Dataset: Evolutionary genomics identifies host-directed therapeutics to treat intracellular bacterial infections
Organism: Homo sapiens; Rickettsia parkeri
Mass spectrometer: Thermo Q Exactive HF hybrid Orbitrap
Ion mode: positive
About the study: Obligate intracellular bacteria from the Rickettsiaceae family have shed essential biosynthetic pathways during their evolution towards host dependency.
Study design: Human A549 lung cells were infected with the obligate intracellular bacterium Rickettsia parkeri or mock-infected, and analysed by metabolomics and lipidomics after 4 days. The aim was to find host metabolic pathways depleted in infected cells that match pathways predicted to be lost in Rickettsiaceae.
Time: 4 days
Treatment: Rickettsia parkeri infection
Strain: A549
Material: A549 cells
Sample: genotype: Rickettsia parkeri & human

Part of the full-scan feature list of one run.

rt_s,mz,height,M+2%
563,227.114,7.8e5,-
563,221.077,6.2e5,-
563,546.203,5.0e5,-
563,435.208,4.1e5,-
563,292.103,3.3e5,-
563,347.229,2.7e5,-
563,744.101,2.6e5,-
563,286.661,2.1e5,-
563,189.135,5.9e5,-
563,844.786,3.9e5,-
563,387.698,3.5e5,-
564,543.260,4.2e5,-
564,138.055,3.7e5,-
564,260.172,3.2e5,-
564,204.087,2.5e6,7
564,136.590,2.1e6,-
564,272.172,1.7e6,-
564,235.092,8.7e5,-
564,361.208,4.3e5,-
564,331.036,4.0e5,-
564,311.117,3.9e5,-
564,137.091,2.9e5,-
564,175.119,2.8e5,-
564,578.267,2.7e5,-
565,690.416,5.8e5,-
565,157.074,5.3e5,-
565,715.928,3.4e5,-
565,302.063,3.3e5,-
565,322.710,2.7e5,-
565,95.060,2.6e5,-
565,128.071,2.5e5,-
565,306.129,2.5e6,-
565,193.082,1.9e6,-
565,178.059,5.2e5,-
565,307.507,4.7e5,-
565,234.108,4.6e5,-
565,460.613,3.8e5,-
565,602.825,1.3e6,-
566,619.748,2.8e5,-
566,144.065,2.4e5,-
566,170.092,1.8e6,-
566,752.018,1.5e6,-
566,757.694,1.1e6,-
566,142.948,4.5e5,-
566,773.681,4.0e5,-
566,190.082,3.4e5,-
566,473.201,3.0e5,-
566,359.156,2.7e5,-
566,405.227,2.7e5,-
567,619.347,6.4e5,-
567,773.932,3.7e5,-
567,261.119,3.7e5,-
567,619.147,3.5e5,-
567,759.345,3.0e5,-
567,304.100,2.6e5,-
567,118.086,1.9e6,-
567,114.091,9.8e5,-
567,619.548,5.3e5,-
567,120.066,4.5e5,-
567,377.905,4.3e5,-
567,304.032,3.2e5,-
567,220.092,3.0e5,-
568,566.353,2.5e6,-
568,220.081,2.4e6,-
568,100.076,2.0e6,-
568,551.326,4.8e5,-
568,546.203,4.7e5,-
568,133.080,4.3e5,-
568,648.789,2.5e5,-
568,370.172,2.3e5,-
568,221.149,7.6e5,-
568,214.033,2.4e5,-
569,410.233,1.3e6,-
569,180.150,1.1e6,-
569,358.185,8.2e5,-
569,176.116,7.8e5,-
569,183.160,7.6e5,-
569,365.229,6.8e5,-
569,263.087,6.8e5,-
569,585.270,4.8e5,-
569,304.187,4.7e5,-
569,334.124,3.2e5,-
569,529.291,2.8e5,-
569,173.056,2.7e5,-
569,221.085,2.7e5,-
569,891.801,2.6e5,-
569,295.078,2.6e5,-
569,123.115,2.5e5,-
569,137.141,2.5e5,-
569,364.222,2.3e5,-
569,255.637,2.2e5,-
569,260.172,1.0e6,-
569,648.831,6.6e5,-
569,204.145,3.1e5,-
569,756.946,2.9e5,-
569,214.105,2.8e5,-
569,485.753,2.7e5,-
569,197.101,2.4e5,-
569,579.851,2.4e5,-
569,130.098,2.3e5,-
